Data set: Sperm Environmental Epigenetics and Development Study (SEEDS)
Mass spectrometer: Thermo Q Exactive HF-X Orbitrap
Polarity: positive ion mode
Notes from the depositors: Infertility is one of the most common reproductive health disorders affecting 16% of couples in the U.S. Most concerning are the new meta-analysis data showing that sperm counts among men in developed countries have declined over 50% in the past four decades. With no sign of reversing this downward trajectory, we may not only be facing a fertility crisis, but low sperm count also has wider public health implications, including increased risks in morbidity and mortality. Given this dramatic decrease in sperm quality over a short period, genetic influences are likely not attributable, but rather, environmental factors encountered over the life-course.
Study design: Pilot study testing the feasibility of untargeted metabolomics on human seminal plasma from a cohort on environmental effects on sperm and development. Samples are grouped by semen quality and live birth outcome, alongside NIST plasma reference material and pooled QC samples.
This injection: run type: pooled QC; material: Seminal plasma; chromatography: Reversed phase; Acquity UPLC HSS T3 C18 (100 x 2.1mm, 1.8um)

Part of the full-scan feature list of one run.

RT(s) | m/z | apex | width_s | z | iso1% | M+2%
70 | 148.0427 | 7.5e6 | 6 | - | - | -
70 | 250.1284 | 5.6e6 | 6 | - | - | -
70 | 480.5493 | 4.1e6 | 4 | - | - | -
70 | 304.1138 | 3.8e6 | 4 | - | - | -
70 | 362.1701 | 3.3e6 | 5 | - | - | -
70 | 232.1180 | 2.8e6 | 5 | - | - | -
70 | 102.1278 | 9.3e5 | 12 | - | - | -
70 | 70.0652 | 9.2e5 | 9 | - | - | -
71 | 472.6954 | 2.8e7 | 4 | - | - | -
71 | 315.4658 | 9.7e6 | 4 | 3 | 38 | -
71 | 185.0307 | 9.6e6 | 4 | - | - | -
71 | 423.0081 | 5.2e6 | 12 | 1 | 14 | -
71 | 377.0574 | 4.8e6 | 4 | - | - | -
71 | 333.1766 | 3.6e6 | 5 | - | - | -
71 | 615.0355 | 3.0e6 | 10 | - | - | -
71 | 187.1117 | 1.5e6 | 11 | - | - | -
71 | 110.0601 | 1.3e6 | 10 | - | - | -
73 | 175.1190 | 6.5e6 | 6 | - | - | -
73 | 241.0818 | 4.5e6 | 7 | 1 | 12 | -
73 | 187.0715 | 3.8e6 | 7 | - | - | -
73 | 431.8814 | 2.0e6 | 5 | - | - | -
73 | 189.0050 | 1.8e6 | 12 | - | - | -
73 | 392.6783 | 1.7e6 | 5 | - | - | -
73 | 111.0054 | 1.3e6 | 7 | - | - | -
73 | 152.0708 | 1.2e6 | 12 | - | - | -
73 | 223.0713 | 1.1e6 | 6 | - | - | -
73 | 219.0973 | 1.1e6 | 5 | - | - | -
74 | 286.1555 | 1.8e7 | 3 | - | - | -
74 | 148.0322 | 1.7e7 | 5 | - | - | -
74 | 428.9779 | 5.0e6 | 10 | 1 | 13 | -
76 | 282.1195 | 2.4e7 | 3 | - | - | -
76 | 199.1134 | 2.4e7 | 3 | - | - | -
76 | 245.0767 | 1.1e7 | 6 | 1 | 7 | -
76 | 391.1826 | 1.0e7 | 3 | - | - | -
76 | 280.0903 | 7.5e6 | 7 | - | - | -
76 | 215.0107 | 6.6e6 | 10 | - | - | -
76 | 106.0500 | 4.8e6 | 27 | - | - | -
76 | 172.0968 | 4.1e6 | 6 | - | - | -
76 | 126.0551 | 3.6e6 | 31 | - | - | -
76 | 183.0765 | 2.6e6 | 5 | - | - | -
76 | 200.1030 | 2.5e6 | 5 | - | - | -
76 | 134.0449 | 2.1e6 | 9 | - | - | -
76 | 291.0821 | 2.1e6 | 3 | - | - | -
76 | 313.0641 | 1.8e6 | 3 | - | - | -
76 | 213.0098 | 1.4e6 | 10 | - | - | -
76 | 188.1049 | 1.3e6 | 11 | - | - | -
77 | 159.0278 | 2.1e7 | 3 | - | - | -
77 | 138.0429 | 1.8e7 | 3 | - | - | -
77 | 420.1876 | 1.6e7 | 3 | - | - | -
77 | 394.6447 | 1.1e7 | 6 | 2 | 26 | -
77 | 357.8196 | 6.8e6 | 5 | - | - | -
77 | 319.1399 | 6.5e6 | 5 | - | - | -
77 | 302.0981 | 5.3e6 | 8 | - | - | -
77 | 225.0604 | 2.3e6 | 65 | - | - | -
77 | 169.0108 | 1.9e6 | 6 | - | - | -
77 | 144.1020 | 1.6e6 | 7 | - | - | -
77 | 110.0714 | 1.5e6 | 6 | - | - | -
77 | 340.5582 | 1.4e6 | 5 | - | - | -
77 | 281.0509 | 1.0e6 | 53 | - | - | -
77 | 230.1582 | 9.3e5 | 18 | - | - | -
78 | 269.1131 | 1.9e7 | 4 | - | - | -
78 | 292.9588 | 6.6e6 | 6 | - | - | -
78 | 136.0759 | 5.6e6 | 5 | - | - | -
78 | 276.9866 | 4.6e6 | 6 | - | - | -
78 | 401.1778 | 4.2e6 | 6 | - | - | -
78 | 291.9510 | 4.0e6 | 5 | - | - | -
78 | 246.1336 | 1.9e6 | 5 | - | - | -
78 | 236.9981 | 1.6e6 | 8 | - | - | -
78 | 134.0050 | 1.3e6 | 8 | - | - | -
78 | 264.9640 | 9.5e5 | 6 | - | - | -
79 | 191.9720 | 1.5e6 | 6 | - | - | -
79 | 148.9758 | 1.5e6 | 7 | - | - | -
79 | 257.1495 | 1.4e6 | 6 | - | - | -
79 | 324.0801 | 1.3e6 | 6 | - | - | -
79 | 190.9638 | 1.1e6 | 14 | - | - | -
79 | 130.9652 | 1.1e6 | 8 | - | - | -
80 | 259.0924 | 1.4e7 | 3 | - | - | -
80 | 251.1244 | 1.1e7 | 3 | - | - | -
80 | 338.9056 | 2.1e6 | 5 | - | - | -
80 | 85.0478 | 2.1e6 | 13 | - | - | -
80 | 154.0864 | 2.1e6 | 5 | - | - | -
80 | 322.0767 | 1.9e6 | 5 | - | - | -
81 | 251.0347 | 9.7e6 | 5 | - | - | -
81 | 351.0741 | 7.5e6 | 6 | - | - | -
81 | 501.2419 | 6.4e6 | 3 | - | - | -
81 | 337.1649 | 6.3e6 | 5 | 3 | 46 | -
81 | 451.5387 | 3.3e6 | 5 | 3 | 76 | -
81 | 505.2445 | 3.2e6 | 5 | - | - | -
81 | 95.0160 | 3.1e6 | 6 | - | - | -
81 | 373.1353 | 2.4e6 | 5 | - | - | -
81 | 288.0898 | 2.0e6 | 6 | - | - | -
81 | 307.0997 | 1.8e6 | 5 | - | - | -
81 | 97.9948 | 1.1e6 | 6 | - | - | -
81 | 115.0059 | 1.1e6 | 5 | - | - | -
82 | 111.0109 | 2.9e7 | 7 | - | - | -
82 | 96.9953 | 2.2e7 | 6 | - | - | -
82 | 178.0576 | 1.9e7 | 5 | 1 | 12 | -
82 | 149.0266 | 1.5e7 | 5 | - | - | -
82 | 336.0968 | 1.3e7 | 5 | - | - | -
82 | 139.0503 | 1.2e7 | 5 | - | - | -
82 | 266.9981 | 9.6e6 | 7 | - | - | -
82 | 160.0469 | 9.5e6 | 6 | 1 | 12 | -
82 | 223.0472 | 8.9e6 | 5 | - | - | -
82 | 131.0161 | 8.6e6 | 6 | - | - | -
82 | 174.9727 | 7.9e6 | 5 | - | - | -
82 | 461.0594 | 7.3e6 | 5 | - | - | -
82 | 188.9882 | 6.9e6 | 5 | - | - | -
82 | 136.0106 | 6.5e6 | 6 | - | - | -
82 | 121.0398 | 6.4e6 | 5 | - | - | -
82 | 191.0735 | 6.2e6 | 6 | - | - | -
82 | 123.0109 | 5.3e6 | 6 | - | - | -
82 | 117.0004 | 5.0e6 | 6 | - | - | -
82 | 147.0473 | 4.7e6 | 5 | - | - | -
82 | 442.0410 | 4.3e6 | 5 | - | - | -
82 | 447.1326 | 4.0e6 | 5 | - | - | -
82 | 153.1275 | 4.0e6 | 52 | 1 | 14 | -
82 | 237.0245 | 3.7e6 | 5 | - | - | -
82 | 478.0622 | 3.5e6 | 5 | - | - | -
82 | 232.5520 | 3.4e6 | 5 | - | - | -
82 | 433.0462 | 3.1e6 | 5 | - | - | -
82 | 232.5545 | 3.1e6 | 5 | - | - | -
82 | 249.0763 | 2.8e6 | 6 | - | - | -
82 | 479.0705 | 2.7e6 | 5 | - | - | -
82 | 233.0509 | 2.7e6 | 5 | - | - | -
82 | 230.1057 | 2.5e6 | 5 | - | - | -
82 | 429.1220 | 2.5e6 | 7 | - | - | -
82 | 133.0317 | 2.5e6 | 6 | - | - | -
82 | 126.0167 | 2.4e6 | 6 | - | - | -
82 | 125.0266 | 2.4e6 | 5 | - | - | -
82 | 275.0346 | 2.2e6 | 6 | - | - | -
82 | 78.9846 | 2.1e6 | 5 | - | - | -
82 | 460.0516 | 2.0e6 | 5 | - | - | -
82 | 231.0332 | 2.0e6 | 5 | - | - | -
82 | 192.1020 | 2.0e6 | 5 | - | - | -
82 | 311.9957 | 1.7e6 | 6 | - | - | -
82 | 199.0092 | 1.7e6 | 5 | - | - | -
82 | 214.0418 | 1.7e6 | 5 | - | - | -
82 | 257.0240 | 1.7e6 | 5 | - | - | -
82 | 240.0385 | 1.6e6 | 5 | - | - | -
82 | 237.0900 | 1.6e6 | 6 | - | - | -
82 | 427.0764 | 1.4e6 | 5 | - | - | -
82 | 124.9903 | 1.3e6 | 5 | - | - | -
82 | 424.0303 | 1.3e6 | 5 | - | - | -
82 | 105.0004 | 1.2e6 | 5 | - | - | -
82 | 119.0163 | 1.2e6 | 6 | - | - | -
82 | 212.0949 | 1.2e6 | 5 | - | - | -
82 | 81.0003 | 1.2e6 | 6 | - | - | -
82 | 308.0012 | 1.1e6 | 5 | - | - | -
82 | 234.8353 | 1.0e6 | 6 | - | - | -
82 | 115.0211 | 9.3e5 | 6 | - | - | -
84 | 269.1608 | 2.3e7 | 4 | - | - | -
84 | 346.1245 | 1.1e7 | 5 | - | - | -
84 | 297.0313 | 5.9e6 | 6 | - | - | -
84 | 224.0632 | 3.6e6 | 50 | - | - | -
84 | 639.2474 | 3.0e6 | 5 | - | - | -
84 | 251.0258 | 3.0e6 | 6 | - | - | -
84 | 313.0035 | 2.3e6 | 6 | - | - | -
84 | 222.0303 | 2.0e6 | 6 | - | - | -
84 | 296.5736 | 1.7e6 | 5 | - | - | -
84 | 140.0684 | 1.6e6 | 7 | - | - | -
84 | 191.5898 | 1.3e6 | 8 | - | - | -
84 | 265.9903 | 1.2e6 | 7 | - | - | -
84 | 289.0218 | 1.1e6 | 6 | - | - | -
85 | 96.0445 | 8.6e6 | 6 | - | - | -
85 | 229.9747 | 6.5e6 | 5 | - | - | -
85 | 129.0526 | 4.9e6 | 5 | - | - | -
85 | 615.2851 | 3.1e6 | 5 | - | - | -
85 | 182.1177 | 2.5e6 | 17 | - | - | -
85 | 403.2024 | 2.4e6 | 5 | - | - | -
85 | 214.0025 | 2.1e6 | 11 | - | - | -
85 | 232.0129 | 1.9e6 | 5 | - | - | -
85 | 160.1333 | 1.0e6 | 7 | - | - | -
86 | 118.1227 | 1.4e7 | 18 | 1 | 6 | -
86 | 73.0648 | 1.1e7 | 38 | 1 | 5 | -
86 | 229.1547 | 7.9e6 | 19 | - | - | -
86 | 227.1027 | 4.7e6 | 12 | 1 | 11 | -
86 | 245.1132 | 3.9e6 | 12 | - | - | -
86 | 158.0167 | 2.8e6 | 5 | - | - | -
86 | 425.0420 | 2.7e6 | 5 | - | - | -
86 | 164.1071 | 2.1e6 | 15 | - | - | -
86 | 203.0526 | 1.7e6 | 9 | - | - | -
86 | 190.0823 | 1.2e6 | 8 | - | - | -
86 | 333.0635 | 9.4e5 | 7 | - | - | -
88 | 223.0636 | 2.1e7 | 52 | 1 | 10 | -
88 | 175.0238 | 1.2e7 | 4 | - | - | -
88 | 90.9478 | 3.2e6 | 9 | - | - | -
88 | 162.0762 | 3.0e6 | 7 | - | - | -
88 | 171.0289 | 2.6e6 | 5 | - | - | -
88 | 154.0475 | 2.5e6 | 5 | - | - | -
88 | 202.9638 | 2.2e6 | 6 | - | - | -
88 | 184.0581 | 1.7e6 | 5 | - | - | -
88 | 125.0235 | 1.0e6 | 6 | - | - | -
89 | 273.1365 | 1.2e7 | 7 | - | - | -
89 | 132.0656 | 2.8e6 | 6 | - | - | -
89 | 269.1607 | 2.8e6 | 4 | - | - | -
89 | 122.9740 | 9.6e5 | 9 | - | - | -
90 | 102.9703 | 1.4e7 | 9 | - | - | -
90 | 132.9584 | 9.6e6 | 10 | - | - | -
90 | 150.9690 | 9.5e6 | 10 | - | - | -
90 | 136.9533 | 9.5e6 | 10 | - | - | -
90 | 120.9809 | 9.2e6 | 9 | - | - | -
90 | 163.9767 | 7.6e6 | 9 | - | - | -
90 | 84.9598 | 7.4e6 | 11 | - | - | -
90 | 137.0790 | 7.4e6 | 4 | - | - | -
90 | 297.0823 | 7.0e6 | 63 | - | - | -
90 | 107.0492 | 6.8e6 | 5 | - | - | -
90 | 118.9427 | 6.0e6 | 10 | - | - | -
90 | 149.9611 | 5.1e6 | 10 | - | - | -
90 | 294.1164 | 4.8e6 | 5 | - | - | -
90 | 116.9860 | 4.1e6 | 10 | - | - | -
90 | 159.0133 | 3.2e6 | 10 | - | - | -
90 | 134.9966 | 3.2e6 | 10 | - | - | -
90 | 299.0616 | 3.0e6 | 37 | - | - | -
90 | 164.9846 | 2.9e6 | 11 | - | - | -
90 | 86.0965 | 2.8e6 | 9 | - | - | -
90 | 144.9976 | 2.6e6 | 9 | - | - | -
90 | 148.9759 | 2.1e6 | 13 | - | - | -
90 | 173.0289 | 1.9e6 | 9 | - | - | -
90 | 445.5318 | 1.8e6 | 5 | - | - | -
90 | 164.9482 | 1.5e6 | 10 | - | - | -
90 | 199.1078 | 1.5e6 | 17 | - | - | -
90 | 215.1391 | 1.4e6 | 10 | - | - | -
90 | 177.9563 | 1.4e6 | 9 | - | - | -
90 | 111.0234 | 1.3e6 | 25 | - | - | -
90 | 130.9652 | 1.3e6 | 12 | - | - | -
90 | 130.9820 | 1.2e6 | 10 | - | - | -
90 | 299.0792 | 1.0e6 | 48 | - | - | -
90 | 178.9638 | 1.0e6 | 9 | - | - | -
90 | 149.0026 | 9.4e5 | 14 | - | - | -
90 | 138.9537 | 9.4e5 | 6 | - | - | -
91 | 190.0711 | 4.5e6 | 9 | - | - | -
91 | 414.6871 | 3.3e6 | 5 | - | - | -
94 | 136.0785 | 1.2e7 | 7 | - | - | -
94 | 136.0862 | 5.0e6 | 5 | - | - | -
94 | 120.0568 | 4.6e6 | 5 | - | - | -
94 | 136.0666 | 3.8e6 | 5 | - | - | -
94 | 136.0631 | 1.7e6 | 5 | - | - | -
94 | 94.0652 | 1.1e6 | 10 | - | - | -
94 | 122.0601 | 1.1e6 | 8 | - | - | -
94 | 103.0543 | 2.7e7 | 5 | 1 | 9 | -
94 | 118.0652 | 2.6e7 | 7 | 1 | 8 | -
94 | 107.0492 | 2.5e7 | 5 | 1 | 9 | -
94 | 109.0649 | 1.9e7 | 7 | 1 | 12 | -
94 | 137.0729 | 7.1e6 | 8 | - | - | -
94 | 181.0736 | 6.3e6 | 4 | - | - | -
94 | 200.1281 | 5.8e6 | 4 | - | - | -
94 | 94.0414 | 5.7e6 | 8 | - | - | -
94 | 361.1394 | 5.0e6 | 5 | - | - | -
94 | 135.0680 | 4.4e6 | 8 | - | - | -
94 | 117.0574 | 3.7e6 | 7 | - | - | -
94 | 108.0809 | 3.7e6 | 8 | - | - | -
94 | 115.0503 | 3.4e6 | 7 | - | - | -
94 | 93.0700 | 2.6e6 | 8 | - | - | -
94 | 158.0707 | 1.6e6 | 4 | - | - | -
94 | 286.1073 | 1.0e6 | 4 | - | - | -
94 | 151.0755 | 9.3e5 | 5 | - | - | -
96 | 729.3281 | 1.6e7 | 7 | 1 | 34 | -
96 | 246.1447 | 4.6e6 | 3 | - | - | -
96 | 417.0743 | 4.2e6 | 5 | - | - | -
96 | 384.1407 | 3.2e6 | 10 | - | - | -
96 | 182.6998 | 2.8e6 | 5 | - | - | -
96 | 164.0706 | 2.7e6 | 8 | - | - | -
96 | 401.1020 | 2.7e6 | 5 | - | - | -
96 | 181.4658 | 2.4e6 | 5 | - | - | -
96 | 81.0699 | 1.9e6 | 63 | - | - | -
96 | 597.1403 | 1.5e6 | 5 | - | - | -
96 | 190.1074 | 1.0e6 | 17 | - | - | -
97 | 204.0632 | 2.5e7 | 7 | 1 | 12 | -
97 | 266.0334 | 3.0e6 | 7 | - | - | -
97 | 282.0058 | 2.7e6 | 7 | - | - | -
97 | 392.1268 | 2.2e6 | 11 | - | - | -
97 | 99.0432 | 9.6e5 | 6 | - | - | -
98 | 107.0492 | 1.6e7 | 5 | - | - | -
98 | 373.1352 | 1.4e7 | 9 | 1 | 17 | -
98 | 239.1001 | 9.1e6 | 8 | - | - | -
98 | 203.2230 | 9.0e6 | 10 | 1 | 12 | -
98 | 129.1387 | 2.0e6 | 25 | - | - | -
98 | 230.1580 | 1.1e6 | 12 | - | - | -
98 | 161.0446 | 1.1e6 | 74 | - | - | -
98 | 375.1508 | 1.0e6 | 5 | - | - | -
98 | 130.9820 | 1.0e6 | 6 | - | - | -
99 | 150.9689 | 1.1e7 | 8 | - | - | -
99 | 120.9809 | 1.0e7 | 8 | - | - | -
99 | 132.9583 | 1.0e7 | 8 | - | - | -
99 | 136.9533 | 9.2e6 | 8 | - | - | -
99 | 84.9597 | 8.0e6 | 9 | - | - | -
99 | 163.9767 | 7.9e6 | 8 | - | - | -
99 | 118.9427 | 6.8e6 | 8 | - | - | -
99 | 149.9611 | 6.7e6 | 8 | - | - | -
99 | 116.9860 | 4.3e6 | 8 | - | - | -
99 | 159.0132 | 3.4e6 | 8 | - | - | -
99 | 90.9477 | 3.4e6 | 8 | - | - | -
99 | 134.9966 | 3.2e6 | 6 | - | - | -
99 | 191.0550 | 2.8e6 | 5 | - | - | -
99 | 148.9759 | 2.4e6 | 5 | - | - | -
99 | 144.9976 | 2.4e6 | 8 | - | - | -
99 | 104.9634 | 2.2e6 | 9 | - | - | -
99 | 167.9716 | 2.1e6 | 8 | - | - | -
99 | 172.9925 | 1.9e6 | 6 | - | - | -
99 | 248.7817 | 1.9e6 | 9 | - | - | -
99 | 164.9482 | 1.9e6 | 6 | - | - | -
99 | 173.0289 | 1.8e6 | 6 | - | - | -
99 | 177.9563 | 1.7e6 | 6 | - | - | -
99 | 191.9721 | 1.7e6 | 5 | - | - | -
99 | 203.0526 | 1.5e6 | 6 | - | - | -
99 | 108.9583 | 1.4e6 | 6 | - | - | -
99 | 187.0081 | 1.2e6 | 6 | - | - | -
99 | 174.9914 | 1.1e6 | 5 | - | - | -
99 | 135.9455 | 1.1e6 | 5 | - | - | -
99 | 122.9740 | 1.0e6 | 6 | - | - | -
99 | 190.9638 | 9.2e5 | 5 | - | - | -
101 | 98.9842 | 4.1e6 | 6 | - | - | -
101 | 284.0739 | 3.0e6 | 8 | - | - | -
101 | 129.0183 | 2.9e6 | 6 | - | - | -
101 | 213.0370 | 1.6e6 | 5 | - | - | -
101 | 99.0440 | 1.4e6 | 11 | - | - | -
101 | 176.9845 | 1.2e6 | 5 | - | - | -
102 | 230.1863 | 2.1e7 | 5 | - | - | -
102 | 200.1281 | 1.9e7 | 4 | - | - | -
102 | 264.0502 | 1.3e7 | 5 | - | - | -
102 | 295.8068 | 1.0e7 | 5 | 3 | 43 | -
102 | 215.0162 | 8.2e6 | 7 | - | - | -
102 | 322.0768 | 6.4e6 | 5 | - | - | -
102 | 344.0586 | 5.7e6 | 5 | - | - | -
102 | 345.0015 | 5.7e6 | 4 | - | - | -
102 | 329.0290 | 5.5e6 | 4 | - | - | -
102 | 376.1582 | 3.1e6 | 13 | - | - | -
102 | 343.9936 | 3.0e6 | 4 | - | - | -
102 | 360.7020 | 2.1e6 | 8 | - | - | -
102 | 345.0790 | 1.2e6 | 10 | - | - | -
103 | 115.0390 | 1.7e7 | 5 | - | - | -
103 | 96.0081 | 1.6e7 | 5 | - | - | -
103 | 508.1202 | 1.6e7 | 4 | - | - | -
103 | 386.0849 | 1.4e7 | 4 | - | - | -
103 | 489.1466 | 1.2e7 | 4 | - | - | -
103 | 114.0317 | 1.0e7 | 5 | - | - | -
103 | 368.1563 | 8.1e6 | 4 | - | - | -
103 | 97.0285 | 6.1e6 | 5 | - | - | -
103 | 133.0496 | 6.1e6 | 5 | - | - | -
103 | 542.0582 | 5.1e6 | 4 | - | - | -
103 | 395.1173 | 4.3e6 | 6 | - | - | -
103 | 543.0666 | 3.7e6 | 4 | - | - | -
105 | 233.1132 | 1.8e7 | 5 | 1 | 9 | -
105 | 376.1713 | 1.5e7 | 5 | - | - | -
105 | 511.1286 | 6.9e6 | 5 | - | - | -
105 | 247.1289 | 1.4e6 | 4 | - | - | -
105 | 97.0649 | 1.4e6 | 14 | - | - | -
105 | 262.1284 | 1.2e6 | 7 | - | - | -
105 | 283.0327 | 1.2e6 | 9 | - | - | -
105 | 133.0990 | 2.3e7 | 6 | 1 | 5 | -
105 | 182.0674 | 1.2e7 | 5 | - | - | -
105 | 263.1964 | 1.2e7 | 5 | 1 | 16 | -
105 | 115.0754 | 5.1e6 | 6 | - | - | -
105 | 255.0950 | 3.6e6 | 5 | - | - | -
105 | 135.1097 | 1.7e6 | 5 | - | - | -
105 | 70.0733 | 1.7e6 | 6 | - | - | -
105 | 374.2397 | 1.3e6 | 8 | - | - | -
107 | 470.1858 | 2.4e7 | 5 | 1 | 22 | -
107 | 241.1546 | 7.1e6 | 28 | 1 | 13 | -
107 | 213.1234 | 3.5e6 | 19 | - | - | -
107 | 239.1001 | 2.8e6 | 5 | - | - | -
107 | 114.0914 | 2.4e6 | 8 | - | - | -
107 | 453.1715 | 1.9e6 | 6 | - | - | -
107 | 365.6135 | 1.5e6 | 5 | - | - | -
107 | 187.1078 | 1.4e6 | 9 | - | - | -
107 | 439.1911 | 1.2e6 | 5 | - | - | -
108 | 344.1733 | 2.8e6 | 7 | - | - | -
108 | 234.1084 | 2.7e6 | 8 | - | - | -
109 | 243.5790 | 4.9e6 | 5 | - | - | -
109 | 251.5652 | 3.3e6 | 5 | - | - | -
109 | 135.0109 | 2.6e6 | 5 | - | - | -
111 | 139.0027 | 1.6e7 | 6 | - | - | -
111 | 154.0476 | 1.0e7 | 4 | - | - | -
111 | 331.1611 | 9.4e6 | 7 | 2 | 29 | -
111 | 118.1227 | 9.0e6 | 7 | - | - | -
111 | 157.0133 | 8.7e6 | 6 | - | - | -
111 | 132.9582 | 8.6e6 | 7 | - | - | -
111 | 136.9532 | 8.2e6 | 7 | - | - | -
111 | 120.9809 | 7.5e6 | 7 | - | - | -
111 | 84.9597 | 6.9e6 | 7 | - | - | -
111 | 111.0077 | 4.5e6 | 6 | - | - | -
111 | 132.0661 | 4.3e6 | 6 | - | - | -
111 | 98.9842 | 3.9e6 | 6 | - | - | -
111 | 307.0831 | 2.5e6 | 9 | - | - | -
111 | 87.0441 | 2.3e6 | 10 | - | - | -
111 | 148.9759 | 2.1e6 | 10 | - | - | -
111 | 315.6456 | 1.9e6 | 5 | - | - | -
111 | 344.1338 | 1.1e6 | 10 | - | - | -
111 | 362.8437 | 1.1e6 | 8 | - | - | -
112 | 377.9262 | 2.0e7 | 4 | - | - | -
112 | 262.0909 | 1.8e7 | 5 | 1 | 9 | -
112 | 378.1770 | 1.4e7 | 6 | - | - | -
112 | 197.0057 | 5.8e6 | 6 | - | - | -
112 | 503.5663 | 4.8e6 | 6 | 3 | 84 | -
112 | 224.1030 | 3.8e6 | 5 | - | - | -
112 | 359.1560 | 3.7e6 | 9 | - | - | -
112 | 473.7149 | 2.6e6 | 5 | - | - | -
112 | 86.1005 | 2.4e6 | 12 | - | - | -
114 | 263.1964 | 2.2e7 | 7 | 1 | 12 | -
114 | 86.0974 | 1.5e7 | 7 | 1 | 11 | -
